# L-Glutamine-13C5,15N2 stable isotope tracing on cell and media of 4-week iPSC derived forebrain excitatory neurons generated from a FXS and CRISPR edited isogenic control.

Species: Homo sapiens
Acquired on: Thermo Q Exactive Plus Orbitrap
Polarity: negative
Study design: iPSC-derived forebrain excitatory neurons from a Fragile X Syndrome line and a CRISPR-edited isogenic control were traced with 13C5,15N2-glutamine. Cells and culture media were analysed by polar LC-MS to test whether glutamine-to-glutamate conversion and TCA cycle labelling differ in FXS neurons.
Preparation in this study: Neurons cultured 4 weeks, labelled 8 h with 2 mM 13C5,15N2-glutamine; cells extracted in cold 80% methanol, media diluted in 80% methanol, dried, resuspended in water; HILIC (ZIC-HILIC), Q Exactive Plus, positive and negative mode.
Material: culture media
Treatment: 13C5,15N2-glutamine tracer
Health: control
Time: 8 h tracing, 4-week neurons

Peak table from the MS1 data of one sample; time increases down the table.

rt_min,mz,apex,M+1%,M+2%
6.59,202.048,8.9e5,-,-
6.61,239.105,9.9e5,-,-
6.61,141.020,8.7e5,-,-
6.61,181.069,8.0e5,-,-
6.61,121.027,7.7e5,-,-
6.61,244.084,7.5e5,-,-
6.61,269.116,7.3e5,6,-
6.61,95.060,6.9e5,-,-
6.61,252.100,6.8e5,-,-
6.61,215.068,6.4e5,-,-
6.61,116.034,6.0e5,-,-
6.61,106.036,5.9e5,-,-
6.61,282.111,5.9e5,-,-
6.61,131.060,5.5e5,-,-
6.61,72.992,5.1e5,-,-
6.61,271.095,4.8e5,-,-
6.61,112.003,4.2e5,-,-
6.61,244.120,4.2e5,-,-
6.61,253.121,4.0e5,-,-
6.61,72.008,4.0e5,-,-
6.61,239.069,3.9e5,-,-
6.61,240.100,3.9e5,-,-
6.61,238.073,3.7e5,-,-
6.61,256.095,3.5e5,-,-
6.61,145.040,3.4e5,-,-
6.61,279.100,3.2e5,-,-
6.61,238.110,3.1e5,-,-
6.61,227.093,3.1e5,-,-
6.61,283.095,3.0e5,-,-
6.61,265.121,2.9e5,-,-
6.61,147.075,2.9e5,-,-
6.61,224.058,2.8e5,-,-
6.61,233.104,2.7e5,-,-
6.61,148.087,2.6e5,-,-
6.61,260.079,2.5e5,-,-
6.61,299.127,2.4e5,-,-
6.61,258.111,2.2e5,-,-
6.61,229.109,2.1e5,-,-
6.61,292.096,2.1e5,-,-
6.61,293.116,2.0e5,-,-
6.61,268.084,2.0e5,-,-
6.61,261.090,1.9e5,-,-
6.61,301.106,1.9e5,-,-
6.63,104.024,1.2e6,-,-
6.63,162.030,1.2e6,-,-
6.63,191.093,1.2e6,-,-
6.63,98.035,1.1e6,-,-
6.63,97.003,1.0e6,-,-
6.63,112.039,9.9e5,-,-
6.63,212.057,9.4e5,-,-
6.63,146.046,9.3e5,-,-
6.63,124.014,7.8e5,-,-
6.63,153.030,6.7e5,-,-
6.63,204.052,5.5e5,-,-
6.63,168.041,5.4e5,-,-
6.63,85.003,5.3e5,-,-
6.63,152.082,5.2e5,-,-
6.63,139.014,5.0e5,-,-
6.63,214.109,4.6e5,-,-
6.63,127.014,4.5e5,-,-
6.63,96.044,4.4e5,-,-
6.63,156.031,4.2e5,-,-
6.63,129.045,4.1e5,-,-
6.63,96.032,3.8e5,-,-
6.63,207.052,3.8e5,-,-
6.63,206.057,2.9e5,-,-
6.63,151.025,2.9e5,-,-
6.63,384.126,1.6e5,-,-
6.63,254.015,1.5e5,-,-
6.64,258.100,4.3e5,7,-
6.64,235.074,2.8e5,-,-
6.66,211.073,1.2e6,-,-
6.66,135.019,1.2e6,-,-
6.66,241.084,1.2e6,4,-
6.66,243.100,1.2e6,-,-
6.66,203.057,1.2e6,-,-
6.66,232.084,1.2e6,-,-
6.66,151.062,1.1e6,-,-
6.66,110.024,1.1e6,-,-
6.66,182.046,1.1e6,-,-
6.66,255.100,1.1e6,-,-
6.66,176.057,1.1e6,-,-
6.66,137.046,1.0e6,-,-
6.66,226.073,9.9e5,-,-
6.66,189.041,9.8e5,-,-
6.66,115.029,9.7e5,-,-
6.66,218.068,9.6e5,-,-
6.66,229.084,9.6e5,4,-
6.66,188.093,9.5e5,-,-
6.66,154.061,8.6e5,-,-
6.66,117.045,8.5e5,-,-
6.66,242.105,8.4e5,6,-
6.66,230.068,8.0e5,-,-
6.66,240.089,7.9e5,6,7
6.66,227.105,7.9e5,3,-
6.66,223.073,7.4e5,-,-
6.66,220.084,7.2e5,-,-
6.66,253.085,7.2e5,-,-
6.66,201.089,7.1e5,-,-
6.66,257.116,7.1e5,-,-
6.66,267.100,6.9e5,-,-
6.66,227.068,6.9e5,-,-
6.66,119.035,6.9e5,-,-
6.66,164.057,6.6e5,-,-
6.66,246.100,6.6e5,4,5
6.66,187.073,6.5e5,-,-
6.66,126.030,6.4e5,-,-
6.66,178.073,6.4e5,-,-
6.66,194.056,6.1e5,-,-
6.66,141.066,6.1e5,-,-
6.66,206.068,6.0e5,-,-
6.66,242.068,5.9e5,-,-
6.66,182.056,5.6e5,-,-
6.66,264.101,5.6e5,-,-
6.66,197.057,5.5e5,-,-
6.66,234.099,5.5e5,-,-
6.66,231.089,5.4e5,-,-
6.66,259.095,5.3e5,-,-
6.66,215.057,5.2e5,-,-
6.66,222.078,5.0e5,-,-
6.66,149.082,4.9e5,-,-
6.66,216.052,4.9e5,-,-
6.66,188.046,4.8e5,-,-
6.66,170.071,4.8e5,-,-
6.66,174.030,4.8e5,-,-
6.66,231.100,4.8e5,-,-
6.66,167.057,4.7e5,-,-
6.66,254.105,4.6e5,-,-
6.66,125.071,4.6e5,-,-
6.66,156.041,4.6e5,-,-
6.66,197.046,4.5e5,-,-
6.66,257.079,4.4e5,-,-
6.66,221.068,4.4e5,-,-
6.66,296.127,4.3e5,7,-
6.66,226.110,4.3e5,-,-
6.66,192.088,4.2e5,-,-
6.66,238.085,4.2e5,-,-
6.66,270.111,4.1e5,-,-
6.66,294.111,4.0e5,9,-
6.66,176.093,4.0e5,-,-
6.66,154.025,3.9e5,-,-
6.66,195.052,3.9e5,-,-
6.66,226.084,3.9e5,-,-
6.66,179.093,3.8e5,-,-
6.66,229.073,3.8e5,-,-
6.66,249.089,3.8e5,-,-
6.66,233.068,3.8e5,-,-
6.66,185.057,3.7e5,-,-
6.66,268.096,3.7e5,-,-
6.66,199.098,3.7e5,-,-
6.66,235.083,3.7e5,-,-
6.66,285.111,3.7e5,-,-
6.66,245.116,3.7e5,-,-
6.66,260.115,3.3e5,-,-
6.66,272.116,3.2e5,-,-
6.66,245.079,3.2e5,-,-
6.66,165.030,3.1e5,-,-
6.66,93.019,3.1e5,-,-
6.66,284.127,3.0e5,-,-
6.66,228.053,3.0e5,-,-
6.66,248.079,2.9e5,-,-
6.66,234.063,2.8e5,-,-
6.66,287.127,2.8e5,-,-
6.66,283.132,2.8e5,-,-
6.66,269.080,2.8e5,-,-
6.66,195.088,2.7e5,-,-
6.66,298.106,2.7e5,-,-
6.66,308.127,2.7e5,-,-
6.66,236.094,2.6e5,17,-
6.66,276.101,2.6e5,-,-
6.66,312.122,2.6e5,-,-
6.66,248.115,2.4e5,-,-
6.66,297.111,2.4e5,-,-
6.66,250.094,2.4e5,-,-
6.66,262.095,2.4e5,-,-
6.66,247.084,2.4e5,-,-
6.66,236.079,2.4e5,-,-
6.66,261.111,2.3e5,-,-
6.66,231.052,2.2e5,-,-
6.66,246.063,2.2e5,-,-
6.66,247.095,2.2e5,-,-
6.66,232.120,2.2e5,-,-
6.66,243.064,2.1e5,-,-
6.66,261.074,2.1e5,-,-
6.66,227.057,2.1e5,-,-
6.66,254.069,2.0e5,-,-
6.66,289.106,2.0e5,-,-
6.66,286.106,1.9e5,-,-
6.66,275.090,1.9e5,-,-
6.68,176.046,1.2e6,-,-
6.68,143.035,1.2e6,-,-
6.68,127.050,1.1e6,-,-
6.68,176.082,1.1e6,-,-
6.68,185.046,1.0e6,-,-
6.68,149.035,1.0e6,-,-
6.68,383.123,9.1e5,-,-
6.68,170.046,8.8e5,-,-
6.68,215.093,8.6e5,-,-
6.68,79.029,8.5e5,-,-
6.68,190.062,8.4e5,-,-
6.68,219.088,8.2e5,-,-
6.68,123.030,8.0e5,-,-
6.68,207.088,7.7e5,-,-
6.68,197.083,7.7e5,-,-
6.68,94.040,7.1e5,-,-
6.68,174.041,6.7e5,-,-
6.68,84.019,6.3e5,-,-
6.68,137.071,5.3e5,-,-
6.68,108.032,5.0e5,-,-
6.68,126.019,5.0e5,-,-
6.68,217.084,4.4e5,-,-
6.68,195.067,4.2e5,-,-
6.68,153.066,4.2e5,-,-
6.68,201.041,4.1e5,-,-
6.68,168.077,4.1e5,-,-
6.68,119.048,4.1e5,-,-
6.68,167.045,4.0e5,-,-
6.68,205.109,4.0e5,-,-
6.68,209.067,3.7e5,-,-
6.68,208.062,3.7e5,-,-
6.68,103.029,3.4e5,-,-
6.68,192.041,3.4e5,-,-
6.68,112.998,3.1e5,-,-
6.68,263.105,2.5e5,-,-
6.68,208.072,2.4e5,-,-
6.68,321.122,1.9e5,-,-
6.68,266.080,1.8e5,-,-
6.68,323.138,1.5e5,-,-
6.68,354.032,5.7e5,8,-
6.70,172.051,1.1e6,-,-
6.70,177.041,1.1e6,-,-
6.70,144.019,9.1e5,-,-
6.70,100.003,7.3e5,-,-
6.70,106.048,6.8e5,-,-
6.70,186.086,6.8e5,-,-
6.70,158.054,6.7e5,-,-
6.70,170.996,6.2e5,-,-
6.70,135.038,6.1e5,-,-
6.70,181.051,5.3e5,-,-
6.70,160.070,5.2e5,-,-
6.70,187.098,5.0e5,-,-
6.70,266.116,4.6e5,-,-
6.70,123.066,4.4e5,-,-
6.70,198.042,4.4e5,-,-
6.70,137.054,4.4e5,-,-
6.70,256.084,3.9e5,-,-
6.70,273.111,3.8e5,-,-
6.70,221.104,3.8e5,-,-
6.70,163.069,3.8e5,-,-
6.70,148.014,3.7e5,-,-
6.70,280.096,3.5e5,-,-
6.70,120.032,3.5e5,-,-
6.70,110.071,3.5e5,-,-
6.70,139.061,3.4e5,-,-
6.70,85.039,3.2e5,-,-
6.70,204.077,3.1e5,-,-
6.70,174.049,3.0e5,-,-
6.70,250.085,2.9e5,-,-
6.70,105.032,2.9e5,-,-
6.70,219.052,2.8e5,-,-
6.70,252.089,2.8e5,-,-
6.70,256.121,2.8e5,-,-
6.70,83.032,2.8e5,-,-
6.70,134.059,2.6e5,-,-
6.70,280.132,2.5e5,-,-
6.70,223.083,2.4e5,-,-
6.70,310.106,2.4e5,-,-
6.70,290.116,2.3e5,-,-
6.70,243.089,2.3e5,-,-
6.70,405.105,2.2e5,18,-
6.70,287.090,1.9e5,-,-
6.70,229.092,1.9e5,-,-
6.71,265.085,2.5e5,16,-
6.71,262.085,1.8e5,21,-
6.71,266.105,1.6e5,-,-
6.73,135.044,7.3e5,-,-
6.73,121.028,6.7e5,-,-
6.73,241.121,3.0e5,-,-
6.73,254.080,1.9e5,-,-
6.73,228.101,1.6e5,-,-
6.75,95.979,2.5e5,-,-
6.78,99.007,1.9e5,-,-
6.78,295.132,1.8e5,-,-
6.78,283.069,1.7e5,-,-
6.78,335.138,1.5e5,-,-
6.80,242.041,2.4e5,-,-
6.80,169.097,2.0e5,-,-
6.80,221.155,1.4e5,-,-
6.85,360.131,2.3e5,-,-
6.85,96.976,2.0e5,-,-
6.85,254.016,1.6e5,-,-
6.87,106.036,4.7e5,-,-
6.87,106.043,3.6e5,-,-
6.87,96.032,3.2e5,-,-
6.87,72.008,3.0e5,-,-
6.87,163.025,2.8e5,-,-
6.87,162.041,2.7e5,-,-
6.87,143.070,2.1e5,-,-
6.87,111.008,1.8e5,-,-
6.87,143.082,1.8e5,-,-
6.87,147.075,1.8e5,-,-
6.87,138.019,1.6e5,-,-
6.87,231.063,1.5e5,-,-
6.89,121.027,6.0e5,-,-
6.92,207.052,3.2e5,-,-
6.92,161.035,2.0e5,-,-
6.94,188.046,3.3e5,-,-
6.94,209.067,3.1e5,-,-
6.94,156.031,3.1e5,-,-
6.94,204.077,2.8e5,-,-
6.94,145.015,2.7e5,-,-
6.94,126.066,2.6e5,-,-
6.94,195.052,2.6e5,-,-
6.94,165.030,2.6e5,-,-
6.94,211.062,2.5e5,-,-
6.94,217.109,2.3e5,-,-
6.94,202.062,2.2e5,-,-
6.94,112.998,2.2e5,-,-
6.94,178.081,2.1e5,-,-
6.94,147.038,2.0e5,-,-
6.94,214.092,2.0e5,-,-
6.94,174.086,1.9e5,-,-
6.94,126.055,1.8e5,-,-
6.94,106.075,1.8e5,-,-
6.94,322.143,1.4e5,-,-
6.95,368.109,1.9e5,17,-
6.97,113.023,5.7e5,-,-
6.97,71.012,3.8e5,-,-
6.97,278.116,3.7e5,-,-
6.97,215.105,3.5e5,-,-
6.97,254.116,3.1e5,-,-
6.97,106.016,3.1e5,-,-
6.97,219.052,3.0e5,-,-
6.97,145.040,2.8e5,-,-
6.97,136.032,2.7e5,-,-
6.97,144.043,2.7e5,-,-
6.97,108.027,2.4e5,-,-
6.97,197.046,2.3e5,-,-
6.97,306.111,2.0e5,11,-
6.97,272.079,2.0e5,-,-
6.97,147.019,1.9e5,-,-
6.97,245.104,1.7e5,-,-
6.97,309.122,1.7e5,-,-
6.97,268.085,1.7e5,-,-
6.97,300.122,1.7e5,-,-
6.97,293.127,1.5e5,-,-
6.97,221.058,1.5e5,-,-
6.97,311.127,1.5e5,-,-
6.97,295.107,1.5e5,-,-
6.99,366.109,4.2e5,-,-
6.99,201.041,2.6e5,-,-
6.99,188.065,2.4e5,-,-
7.01,134.046,3.3e5,-,-
7.01,208.072,2.1e5,-,-
7.01,125.054,2.1e5,-,-
7.01,222.100,1.4e5,-,-
7.06,257.819,4.8e5,-,-
7.06,255.822,3.7e5,-,-
7.08,164.071,1.4e5,-,-
7.08,112.014,1.4e5,-,-
7.09,272.944,2.7e5,-,-
7.11,199.804,1.1e6,-,-
7.11,258.982,7.8e5,8,105
7.11,270.946,2.5e5,-,-
7.11,201.801,1.8e5,-,-
7.11,167.836,1.7e5,-,-
7.13,78.918,1.1e6,-,-
7.13,164.835,7.3e5,-,-
7.13,173.008,6.8e5,-,-
7.13,142.998,6.0e5,-,-
7.13,99.007,5.9e5,-,-
7.13,111.008,3.7e5,-,-
7.13,226.012,3.5e5,-,-
7.13,134.864,2.3e5,-,-
7.13,305.045,1.7e5,10,-
7.13,158.846,1.6e5,-,-
7.13,323.038,1.5e5,-,-
7.14,323.079,5.4e5,11,-
7.14,322.083,1.4e5,-,-
7.16,208.985,2.8e5,-,-
7.16,260.998,2.9e5,-,-
7.16,262.996,2.7e5,-,-
7.18,319.007,8.8e5,12,29
7.18,361.008,7.3e5,9,7
7.18,282.034,4.7e5,-,-
7.18,369.121,3.7e5,16,-
7.18,318.010,2.0e5,-,-
7.18,360.011,1.9e5,-,-
7.18,328.169,1.4e5,11,-
7.18,325.095,1.9e5,-,-
7.20,210.931,1.2e6,-,-
7.20,162.842,4.8e5,-,-
7.20,164.839,4.2e5,-,-
7.20,239.004,3.7e5,-,-
7.20,138.874,3.5e5,-,-
7.20,165.837,3.0e5,-,-
7.20,136.876,2.9e5,-,-
7.20,209.934,2.6e5,-,-
7.21,293.055,2.8e5,7,39
7.23,363.023,6.8e5,-,-
